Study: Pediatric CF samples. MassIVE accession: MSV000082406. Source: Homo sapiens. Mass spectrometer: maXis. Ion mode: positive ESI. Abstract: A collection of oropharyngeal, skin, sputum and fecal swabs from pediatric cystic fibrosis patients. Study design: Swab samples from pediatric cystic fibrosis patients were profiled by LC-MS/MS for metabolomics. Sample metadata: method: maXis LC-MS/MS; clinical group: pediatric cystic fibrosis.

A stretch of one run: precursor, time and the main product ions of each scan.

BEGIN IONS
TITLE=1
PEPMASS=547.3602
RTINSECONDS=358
233.0744 15
285.2356 2
337.1026 100
338.1085 11
431.2743 2
471.3260 2
545.3391 5
547.3611 22
END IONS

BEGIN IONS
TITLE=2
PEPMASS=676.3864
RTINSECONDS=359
145.0959 2
149.0559 9
163.0724 15
227.1286 3
335.2173 3
337.1018 54
338.1070 6
365.1335 100
366.1377 11
395.2860 2
END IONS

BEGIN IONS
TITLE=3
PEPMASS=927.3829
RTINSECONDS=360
185.1142 4
227.1495 5
233.1424 4
265.1517 4
305.1869 4
318.1818 4
339.7050 4
366.2358 4
387.1809 4
524.8148 4
563.3636 4
613.2988 5
650.3552 5
782.3490 5
867.3581 15
923.0109 13
924.0145 5
927.3787 100
END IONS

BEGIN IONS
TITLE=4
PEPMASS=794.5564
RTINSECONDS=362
325.2513 6
353.2462 3
371.2558 100
372.2596 24
373.2643 5
389.2664 99
390.2701 24
391.2763 5
406.2933 28
407.2940 7
411.2472 19
426.2502 3
602.3778 2
END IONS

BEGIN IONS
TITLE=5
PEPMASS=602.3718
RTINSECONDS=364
261.1065 21
335.2310 13
353.2408 11
365.1346 52
366.1443 8
371.2523 25
389.2653 26
408.2417 100
408.7400 48
409.2447 8
411.2430 9
417.2445 50
417.7445 22
418.2422 16
426.2505 85
426.7542 59
427.2448 11
602.3732 30
END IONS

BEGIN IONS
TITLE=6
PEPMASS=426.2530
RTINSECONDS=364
111.1095 4
180.9873 10
254.2424 18
255.2522 4
285.2397 100
286.2416 16
325.2501 8
335.2312 10
371.2570 8
372.2535 4
389.2637 5
408.2432 11
408.7450 6
409.2446 4
411.2495 16
417.2475 7
417.7384 5
418.2484 5
END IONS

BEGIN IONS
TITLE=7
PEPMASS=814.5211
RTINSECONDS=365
254.2426 10
285.2401 100
286.2445 12
365.2070 13
371.2527 10
389.2686 21
406.2903 9
408.2458 30
409.2494 15
411.2495 21
426.2592 83
426.7367 10
427.2117 13
427.2589 25
445.2230 48
446.2255 14
463.2411 10
799.5078 8
END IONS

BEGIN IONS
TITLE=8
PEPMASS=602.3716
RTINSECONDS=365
261.1066 20
335.2374 10
337.1025 10
353.2433 19
365.1341 53
366.1380 7
371.2599 17
389.2649 11
390.2714 6
408.2413 100
408.7423 47
409.2432 14
411.2501 17
417.2440 9
417.7449 7
426.2504 6
445.2214 16
602.3650 12
END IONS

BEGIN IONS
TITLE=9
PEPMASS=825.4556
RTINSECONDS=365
255.2091 7
365.3134 7
371.2537 13
383.3366 26
384.3268 5
389.2709 9
397.3175 4
401.3360 17
411.2543 7
433.2350 5
436.2341 4
437.1918 100
437.2584 4
437.7660 8
438.1941 28
439.1957 6
469.2338 4
771.0206 4
END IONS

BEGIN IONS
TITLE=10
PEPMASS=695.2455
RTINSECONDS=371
335.2182 4
337.1015 26
337.2309 3
338.1051 6
351.1994 2
365.1291 5
381.1294 100
381.3168 2
382.1314 22
383.1376 9
383.2438 3
445.2256 4
449.2562 3
END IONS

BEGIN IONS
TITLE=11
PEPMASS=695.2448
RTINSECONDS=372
337.1003 23
338.1061 6
365.1366 4
381.1284 100
382.1336 17
383.1378 3
END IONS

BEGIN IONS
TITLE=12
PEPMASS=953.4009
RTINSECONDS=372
113.0570 8
177.0526 8
191.0857 8
274.1570 11
318.1806 11
441.2957 8
444.2144 9
452.2589 9
466.2764 9
472.2837 10
511.2752 12
512.2786 11
572.3105 8
625.3453 9
635.3495 9
693.0156 11
893.3815 12
953.3998 100
END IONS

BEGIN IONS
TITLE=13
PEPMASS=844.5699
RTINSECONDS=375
216.0582 2
280.2633 3
311.2557 62
312.2590 15
339.2639 2
357.2762 4
391.2249 8
399.3242 3
401.3408 4
417.3322 2
434.2646 30
435.2672 7
436.2747 3
451.3016 2
452.2752 100
453.2769 29
454.2808 4
END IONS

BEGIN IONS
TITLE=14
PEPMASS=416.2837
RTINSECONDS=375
105.0308 8
109.0994 14
110.1003 8
133.0937 9
149.0589 17
149.0874 13
161.1337 10
163.0245 9
175.1417 11
177.1610 9
197.1116 10
215.1765 13
249.0373 10
271.1357 10
291.1188 8
357.2718 11
414.2331 11
416.2832 100
END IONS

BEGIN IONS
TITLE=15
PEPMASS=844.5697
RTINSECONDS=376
216.0598 5
280.2566 4
311.2545 51
312.2604 10
357.2812 6
358.2762 3
365.3169 5
383.3306 4
391.2246 9
401.3409 3
415.3172 5
416.3164 3
434.2643 25
435.2723 6
452.2762 100
453.2770 17
454.2860 5
454.3840 4
END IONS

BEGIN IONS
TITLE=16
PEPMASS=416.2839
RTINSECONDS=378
105.0296 24
134.1012 6
135.1145 8
149.0570 36
161.1319 7
185.1292 8
207.0454 6
221.1484 5
227.1720 7
239.1801 7
259.1570 5
289.2162 5
337.2526 6
355.2568 7
397.3083 15
413.2623 36
414.2670 100
416.2807 13
END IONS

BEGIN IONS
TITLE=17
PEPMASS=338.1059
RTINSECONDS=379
105.0270 63
125.0547 53
143.0780 51
147.1149 75
149.0561 100
156.0878 55
157.0991 68
160.1192 56
171.1121 54
190.1132 59
200.0454 53
203.1355 63
207.0571 51
209.1296 57
212.1498 69
221.1245 51
269.1707 53
338.1047 88
END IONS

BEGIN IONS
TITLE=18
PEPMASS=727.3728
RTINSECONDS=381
149.0557 46
150.0588 10
334.0933 100
335.0980 11
337.1020 63
338.1071 11
355.2625 13
363.6721 11
372.1751 40
372.6772 14
373.2737 9
413.2543 34
431.2621 71
432.2660 30
433.2640 20
449.2752 32
450.2755 13
727.3667 72
END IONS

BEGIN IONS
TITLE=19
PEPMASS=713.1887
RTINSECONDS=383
133.0824 2
149.0560 7
267.0538 3
285.0602 4
337.1018 5
371.0776 8
389.0866 5
399.0721 100
400.0760 19
401.0756 5
417.0831 62
418.0874 16
419.0817 3
END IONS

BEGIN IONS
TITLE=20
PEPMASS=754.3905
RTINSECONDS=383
149.0577 13
184.0689 5
216.0635 10
299.2548 100
300.2591 13
301.2636 4
311.0829 4
337.1031 15
365.1841 4
379.2187 6
383.0896 4
422.2628 20
438.0547 5
440.2750 38
441.0998 4
441.2116 9
441.2803 17
455.0641 4
END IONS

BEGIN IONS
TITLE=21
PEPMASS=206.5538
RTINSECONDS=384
77.0353 6
105.0287 100
106.0309 16
110.9806 5
120.0836 4
149.0567 5
150.0575 5
160.9874 28
164.9769 4
165.9951 5
178.9975 46
180.0035 4
182.9884 5
184.0037 4
196.7881 4
197.0089 47
202.0106 25
203.0079 5
END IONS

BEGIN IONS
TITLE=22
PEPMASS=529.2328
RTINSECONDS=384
105.0295 9
133.0847 2
149.0555 9
177.1122 4
183.1394 2
249.1765 2
267.0474 3
334.0952 100
335.0977 8
363.1672 9
363.6679 3
371.0819 2
372.1781 3
373.1742 2
390.0992 2
415.0989 2
475.1071 7
493.1119 4
END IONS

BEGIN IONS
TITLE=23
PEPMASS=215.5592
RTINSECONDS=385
77.0337 15
96.0525 9
105.0289 100
105.0627 12
106.0324 12
160.9876 32
161.1152 7
165.0005 9
171.0743 10
178.9977 69
179.0324 6
179.9847 8
181.0323 6
184.0055 8
197.0070 82
200.0451 7
202.0122 49
END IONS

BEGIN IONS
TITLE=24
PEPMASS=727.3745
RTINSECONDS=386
149.0556 22
150.0592 10
157.0982 7
239.0793 8
334.0974 10
337.1033 100
338.1054 32
339.1003 6
355.2738 6
411.2357 16
413.2439 7
415.2408 6
415.6796 6
431.2625 12
432.2591 10
449.2775 11
450.2717 6
727.3707 22
END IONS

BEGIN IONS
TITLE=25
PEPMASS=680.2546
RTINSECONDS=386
337.1024 46
338.1078 8
365.1333 100
366.1379 19
367.1358 3
END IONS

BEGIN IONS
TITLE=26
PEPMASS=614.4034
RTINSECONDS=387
133.0836 2
211.2001 2
252.2660 15
264.2644 6
265.2717 2
282.2764 100
283.2802 18
284.2812 3
300.2882 3
301.2910 3
END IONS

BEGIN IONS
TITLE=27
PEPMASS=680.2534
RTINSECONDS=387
337.1028 41
338.1072 11
339.1124 2
365.1336 100
366.1364 22
367.1395 4
END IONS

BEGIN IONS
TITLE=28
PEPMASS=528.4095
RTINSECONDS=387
86.0999 6
95.0797 8
105.0289 11
133.0828 21
135.1149 11
149.0554 18
163.0726 11
215.0207 13
273.2452 11
305.0880 10
334.0931 31
337.1022 19
337.2840 10
371.2312 9
389.0851 6
475.1037 16
525.1716 100
526.1765 65
END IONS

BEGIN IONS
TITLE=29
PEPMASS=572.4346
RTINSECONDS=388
105.0275 6
133.0836 8
141.1589 3
145.1018 4
149.0535 5
171.0991 3
239.2289 3
259.0943 6
261.1044 58
262.1100 4
300.0599 3
313.2733 15
329.0854 4
337.1023 100
338.1050 14
365.1428 8
371.0836 4
474.2133 4
END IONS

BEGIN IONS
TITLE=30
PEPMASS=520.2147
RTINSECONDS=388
105.0289 15
149.0555 100
150.0593 10
163.0728 2
184.0703 8
193.0844 8
337.1226 3
END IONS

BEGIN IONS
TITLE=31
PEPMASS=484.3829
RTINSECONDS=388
89.0569 10
105.0295 63
149.0556 100
225.0589 8
269.0831 8
303.0718 20
326.1049 18
327.1076 15
329.0799 19
330.0797 7
331.0785 11
355.0972 32
356.1060 11
357.2460 22
399.1263 7
459.1280 72
460.1266 26
461.1242 10
END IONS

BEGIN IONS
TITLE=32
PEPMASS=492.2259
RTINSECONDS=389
105.0288 5
149.0549 22
183.0923 3
187.1478 3
285.0618 3
318.1623 3
326.1603 3
334.0934 100
335.0951 4
336.0874 3
341.2366 3
345.0562 3
371.0798 4
389.0899 5
391.2401 3
475.1048 13
489.3361 25
490.3391 11
END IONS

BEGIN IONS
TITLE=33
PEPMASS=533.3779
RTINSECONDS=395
97.0607 3
149.0581 4
151.0680 3
163.1055 4
195.1096 4
267.1598 5
272.0902 4
333.1244 4
337.0949 4
339.2166 4
377.1208 4
389.1210 4
415.2791 5
427.0789 4
433.0974 4
530.3460 4
531.3633 26
533.3700 100
END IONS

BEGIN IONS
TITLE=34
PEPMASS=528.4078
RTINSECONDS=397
133.0777 100
149.1258 75
163.1088 58
165.1234 50
199.1481 54
205.1193 50
210.1316 54
215.0930 75
229.2089 67
252.8777 50
261.1070 70
267.1111 90
285.2148 62
439.3703 50
449.1789 93
473.3604 58
511.3732 95
525.2008 68
END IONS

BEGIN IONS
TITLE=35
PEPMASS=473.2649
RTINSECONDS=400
163.0702 2
171.1127 3
195.0043 4
230.9877 2
233.0765 4
242.1802 2
261.1066 5
270.2342 2
285.2222 3
313.2741 18
353.2614 5
415.2154 10
419.3122 2
433.2299 100
434.2369 9
455.6956 2
467.2172 2
471.2356 2
END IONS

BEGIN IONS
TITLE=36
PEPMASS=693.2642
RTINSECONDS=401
133.0801 7
149.0922 2
177.1071 4
247.2036 6
351.1180 72
352.1225 20
353.1206 3
365.1333 100
366.1355 29
367.1337 3
END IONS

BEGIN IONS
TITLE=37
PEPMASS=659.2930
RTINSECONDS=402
105.0298 2
133.0815 3
149.0561 21
150.0589 3
163.0718 12
164.0739 3
289.1132 11
323.1935 3
335.1207 4
337.1014 18
338.1023 2
345.1768 100
346.1438 3
346.1806 18
347.2142 3
351.1166 9
365.1266 2
469.2464 2
END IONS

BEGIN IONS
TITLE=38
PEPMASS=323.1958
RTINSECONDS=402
95.0736 4
97.0599 3
98.9758 3
109.0000 47
119.0836 4
131.0772 2
136.9959 100
137.0897 3
137.9975 9
139.0013 4
155.0080 11
163.0253 3
167.0667 3
197.0132 3
206.1558 3
215.0142 3
231.0588 3
235.0787 3
END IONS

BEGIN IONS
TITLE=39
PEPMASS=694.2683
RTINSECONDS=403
87.0347 4
89.0544 8
133.0808 13
165.0880 5
175.0907 5
177.1088 17
188.0995 5
221.1460 6
247.2036 8
291.2281 9
309.1880 6
351.1178 74
352.1208 14
353.2145 5
365.1324 100
366.1363 20
371.2394 4
495.2625 5
END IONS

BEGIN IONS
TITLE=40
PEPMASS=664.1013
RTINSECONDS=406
89.0545 23
121.0613 12
133.0822 100
165.0874 12
175.0942 16
177.1079 71
221.1360 19
247.2017 35
283.1739 21
291.2286 48
335.2553 13
337.1021 73
338.1014 23
347.1539 18
351.1184 68
352.1201 17
451.2283 15
495.2544 16
END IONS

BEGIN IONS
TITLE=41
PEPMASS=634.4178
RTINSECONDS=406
89.0540 28
121.0600 19
133.0823 100
155.0961 16
166.0872 15
175.0945 19
177.1096 78
199.1221 22
210.1143 18
221.1372 38
247.2028 46
283.1740 21
291.2299 79
319.2199 20
337.1019 22
365.1310 35
407.2036 22
451.2265 16
END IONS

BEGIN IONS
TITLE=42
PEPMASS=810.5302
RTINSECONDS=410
89.0545 6
131.0684 5
133.0814 37
175.0986 6
177.1085 23
219.1198 6
221.1347 18
243.1482 7
247.2033 10
254.1396 5
265.1613 7
291.2289 21
330.7365 8
335.2553 10
802.0151 13
802.5198 15
803.0197 6
810.5305 100
END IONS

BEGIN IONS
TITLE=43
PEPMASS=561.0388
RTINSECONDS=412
89.0542 24
121.0602 39
131.0666 17
133.0811 100
147.0757 13
165.0864 30
175.0942 14
177.1089 85
191.1041 13
209.1134 16
221.1368 32
247.2030 48
265.1628 12
273.2178 12
283.1723 13
291.2303 74
292.2316 16
407.1995 18
END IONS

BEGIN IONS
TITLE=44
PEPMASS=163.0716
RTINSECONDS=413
77.0346 65
78.0340 14
95.0429 7
95.0783 6
96.0512 7
105.0281 100
105.0829 8
106.0330 19
110.9726 6
117.0513 7
124.0805 11
163.0729 6
END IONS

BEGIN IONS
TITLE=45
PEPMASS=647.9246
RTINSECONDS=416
87.0394 6
131.0666 8
133.0827 45
165.0881 9
175.0945 7
177.1090 24
178.1114 6
221.1366 10
247.2025 22
248.2032 8
283.1732 6
291.2297 38
292.2307 7
317.2465 6
335.2601 6
337.1013 100
338.1053 8
365.1302 6
END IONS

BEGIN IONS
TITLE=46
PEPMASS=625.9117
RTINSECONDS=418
89.0541 27
121.0611 19
133.0818 100
165.0877 21
175.0936 23
177.1091 64
199.1245 12
209.1140 11
221.1362 30
235.1299 13
247.2014 62
248.2044 13
265.1613 14
273.2198 12
291.2295 80
292.2333 14
335.2538 13
451.2296 12
END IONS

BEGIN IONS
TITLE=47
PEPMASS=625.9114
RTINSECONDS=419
89.0548 17
121.0591 12
131.0657 19
133.0814 100
149.0915 12
165.0882 24
177.1095 44
199.1179 14
221.1349 20
247.2027 52
265.1593 12
291.2284 59
292.2316 15
309.1904 13
335.2555 15
336.2575 15
592.3445 30
592.8395 14
END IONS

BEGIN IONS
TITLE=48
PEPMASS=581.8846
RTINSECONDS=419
89.0546 22
121.0610 17
131.0655 13
133.0810 100
165.0860 21
177.1085 50
209.1143 11
221.1343 22
247.2026 30
248.2024 9
261.2165 9
273.2164 18
283.1721 11
291.2282 63
317.2445 9
407.2016 8
495.2555 9
548.3209 9
END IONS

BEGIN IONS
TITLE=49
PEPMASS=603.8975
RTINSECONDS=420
89.0551 19
121.0606 11
133.0818 61
165.0864 23
177.1085 46
199.1233 9
247.2036 22
261.1075 41
273.2181 12
283.1705 11
291.2285 51
337.1026 15
365.1344 100
366.1391 22
407.2067 7
570.3342 16
571.3315 9
581.3135 7
END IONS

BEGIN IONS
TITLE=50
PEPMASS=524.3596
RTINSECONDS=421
89.0557 35
121.0601 50
133.0824 100
147.0751 12
163.0677 13
165.0878 28
175.0947 15
177.1080 48
209.1160 11
221.1359 13
247.2036 50
248.2054 16
273.2184 13
291.2284 81
292.2305 20
451.2325 19
487.1609 12
495.2520 10
END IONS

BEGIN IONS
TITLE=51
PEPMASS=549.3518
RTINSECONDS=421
89.0543 22
121.0601 47
133.0820 97
149.0563 95
163.0725 70
165.0885 58
175.0931 23
177.1078 100
193.0844 24
209.1148 26
221.1353 27
247.2025 71
273.2189 17
283.1731 19
291.2280 75
351.1409 25
407.1992 33
451.2281 26
END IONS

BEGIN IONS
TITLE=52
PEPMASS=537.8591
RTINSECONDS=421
89.0531 28
121.0594 46
131.0665 11
133.0826 100
134.0817 17
147.0748 15
163.0732 18
165.0855 38
177.1085 57
193.1217 13
209.1133 26
221.1378 16
247.2035 47
253.1419 14
265.1585 16
273.2190 13
291.2297 42
364.1331 13
END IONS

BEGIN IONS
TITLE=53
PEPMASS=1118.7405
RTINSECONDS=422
87.0379 6
132.0874 7
133.0818 29
134.0861 9
175.0955 12
177.1102 18
291.2333 15
335.2622 8
353.2116 7
365.1352 11
485.2923 5
490.2930 9
775.2769 11
778.9675 8
795.8039 5
1101.7223 7
1115.6307 6
1118.7444 100
END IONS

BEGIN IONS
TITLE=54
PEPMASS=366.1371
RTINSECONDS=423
75.0141 3
98.9713 4
105.0291 44
106.0341 14
149.0848 4
163.0741 6
164.0766 4
169.1064 4
182.9908 4
200.9957 7
209.1883 5
237.0186 4
243.0970 17
244.0995 8
277.2646 3
346.3207 4
350.3430 12
366.1369 100
END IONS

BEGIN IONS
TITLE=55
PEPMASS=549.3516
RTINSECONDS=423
87.0383 18
89.0547 21
121.0578 19
133.0815 47
149.0568 100
163.0724 86
165.0837 30
177.1078 19
193.0829 26
209.1114 16
247.2003 47
283.1707 21
291.2295 32
292.2328 15
351.1416 43
362.1217 27
451.2286 24
547.3690 16
END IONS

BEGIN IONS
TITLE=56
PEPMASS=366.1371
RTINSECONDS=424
86.0872 6
91.0506 7
105.0293 96
107.0403 6
107.0799 5
128.0560 5
163.0705 28
164.0737 12
165.0872 6
182.9902 11
210.1302 6
215.0203 9
219.0102 8
220.0190 11
233.0707 6
236.0962 5
243.0950 34
366.1380 100
END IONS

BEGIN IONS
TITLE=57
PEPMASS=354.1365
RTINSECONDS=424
105.0292 100
106.0327 10
145.0641 4
163.0710 52
164.0767 8
181.0290 5
199.0420 19
201.0431 3
263.0898 4
281.0992 4
282.0997 2
285.0571 3
303.0667 12
325.0905 6
336.3182 3
341.0845 2
343.0959 5
345.1057 3
END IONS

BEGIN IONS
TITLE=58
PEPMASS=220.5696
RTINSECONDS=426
77.0329 12
105.0299 73
106.0312 5
123.9784 5
147.0433 4
147.9768 9
160.9851 6
163.0719 4
165.9927 5
178.9953 22
184.0017 4
197.0090 53
199.9736 4
202.0126 14
212.9798 6
214.9806 6
215.0195 100
216.0257 12
END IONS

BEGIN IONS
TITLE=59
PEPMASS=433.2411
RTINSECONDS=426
97.0224 11
105.0275 16
113.0195 17
115.0356 10
123.0037 65
141.0147 100
142.0212 11
149.0192 13
150.9975 14
155.0309 69
159.0243 47
169.0111 71
183.0269 24
187.0200 84
201.0345 16
202.0373 10
215.0162 13
365.1309 10
END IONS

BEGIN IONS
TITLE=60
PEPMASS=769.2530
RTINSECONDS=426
133.0818 6
163.0725 12
177.1124 4
215.0174 3
291.2269 4
323.0757 4
365.1348 19
366.1376 10
381.0966 4
399.1065 10
400.1163 6
427.1052 100
428.1092 34
429.1103 4
439.0762 3
445.1150 46
446.1206 8
455.2206 5
END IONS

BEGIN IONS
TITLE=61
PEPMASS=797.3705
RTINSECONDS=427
133.0811 3
355.2570 4
365.1327 56
366.1373 12
399.1602 3
455.2227 100
456.2258 25
457.2266 4
795.5433 3
END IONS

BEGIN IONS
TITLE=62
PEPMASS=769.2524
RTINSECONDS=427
133.0815 12
163.0720 13
177.1054 5
221.1348 4
291.2272 5
305.0650 5
365.1317 12
366.1331 5
399.1096 15
400.1190 4
427.1039 100
428.1026 22
429.1126 7
445.1144 68
446.1189 16
497.0724 4
766.5202 7
767.5251 5
END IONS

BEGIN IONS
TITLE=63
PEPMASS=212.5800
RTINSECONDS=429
99.0180 6
105.0292 92
106.0324 13
117.0344 8
135.0457 6
137.0428 7
145.0094 7
149.0552 14
150.0600 6
163.0194 9
167.0076 8
181.0348 28
197.0101 7
199.0414 100
200.0450 14
201.0407 8
203.0519 9
204.0587 9
END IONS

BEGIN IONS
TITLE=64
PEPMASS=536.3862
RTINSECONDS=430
89.0542 23
105.0289 27
133.0826 55
163.0733 31
175.0954 12
177.1079 86
241.2093 13
283.1674 15
301.1047 46
362.1223 100
363.1263 27
399.1071 27
503.1353 58
504.1343 18
505.1442 12
516.2761 21
521.1448 35
534.3683 12
END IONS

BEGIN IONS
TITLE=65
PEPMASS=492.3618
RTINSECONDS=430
89.0566 22
117.0884 21
131.0683 16
133.0819 100
135.0761 12
143.1042 15
147.1118 13
155.0957 15
177.1063 46
195.1111 11
221.1311 15
223.1566 15
229.0406 11
293.1399 11
301.1039 26
354.3000 16
365.1296 13
489.3174 11
END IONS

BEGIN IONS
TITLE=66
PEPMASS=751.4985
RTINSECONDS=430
133.0808 100
163.0680 27
165.0850 22
177.1088 57
221.1392 37
230.1486 22
243.1496 22
261.2150 22
291.2374 22
305.2480 35
365.1365 85
366.1348 30
411.1184 34
411.2198 24
455.2297 33
747.5653 43
748.5627 27
749.5078 82
END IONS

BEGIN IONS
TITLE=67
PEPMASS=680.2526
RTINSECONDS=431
133.0816 2
291.2306 2
337.1016 37
338.1058 6
365.1335 100
366.1362 24
367.1403 2
END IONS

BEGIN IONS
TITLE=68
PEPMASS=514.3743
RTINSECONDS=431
89.0540 16
105.0289 16
107.0810 13
117.0899 15
133.0821 100
155.0971 13
166.0857 15
177.1070 74
221.1405 18
265.1636 21
283.1685 14
289.1554 14
301.1094 17
327.1953 18
333.1835 15
362.1312 21
363.1273 18
365.1301 20
END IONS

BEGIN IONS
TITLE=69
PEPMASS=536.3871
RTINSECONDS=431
85.0976 11
89.0542 26
117.0864 15
133.0835 100
163.0733 24
177.1095 66
184.0701 12
210.1153 12
221.1386 16
239.1459 18
284.1713 17
337.1971 15
362.1267 17
363.1302 17
365.1322 23
503.1367 17
516.2728 15
534.3973 12
END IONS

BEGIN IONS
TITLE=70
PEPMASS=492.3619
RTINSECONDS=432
85.0965 14
87.0390 7
89.0555 11
133.0826 100
175.0965 9
175.1321 9
177.1084 50
179.1155 7
219.1157 7
221.1400 8
227.2306 7
265.1683 8
283.1689 8
289.1612 7
327.1978 11
333.1896 8
353.2245 7
459.2710 8
END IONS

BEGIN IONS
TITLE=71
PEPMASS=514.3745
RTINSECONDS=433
89.0545 7
105.0316 6
117.0863 13
133.0825 100
134.0835 12
161.1131 7
163.0716 9
173.0711 6
175.0923 7
177.1084 47
183.1980 7
221.1354 19
239.1450 9
265.1625 7
283.1725 7
362.1238 12
495.3931 6
514.3724 7
END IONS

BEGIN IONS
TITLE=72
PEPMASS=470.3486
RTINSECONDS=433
88.0415 12
89.0556 20
99.0731 17
119.0817 11
126.0618 11
133.0819 90
144.0708 17
177.1088 100
177.1575 15
178.1140 11
191.1952 12
221.1356 20
239.1463 20
333.1888 16
354.2188 17
377.1998 12
409.4026 12
438.2540 11
END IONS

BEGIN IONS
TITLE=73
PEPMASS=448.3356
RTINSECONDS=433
89.0574 13
133.0822 60
134.0864 23
149.0564 18
166.0830 37
169.0448 12
177.1082 100
187.0220 16
195.0764 16
221.1323 16
239.1063 29
283.0937 34
334.9811 13
336.2245 12
337.2181 13
391.1894 24
415.2626 14
433.2068 13
END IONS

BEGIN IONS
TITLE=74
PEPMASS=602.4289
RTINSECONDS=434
89.0539 5
133.0833 13
177.1083 24
178.1121 4
183.2074 5
221.1356 9
239.1435 4
261.1071 18
271.2625 5
283.1761 3
289.1573 4
365.1347 100
366.1353 15
367.1367 3
415.2495 7
583.4322 3
599.4333 3
600.4615 3
END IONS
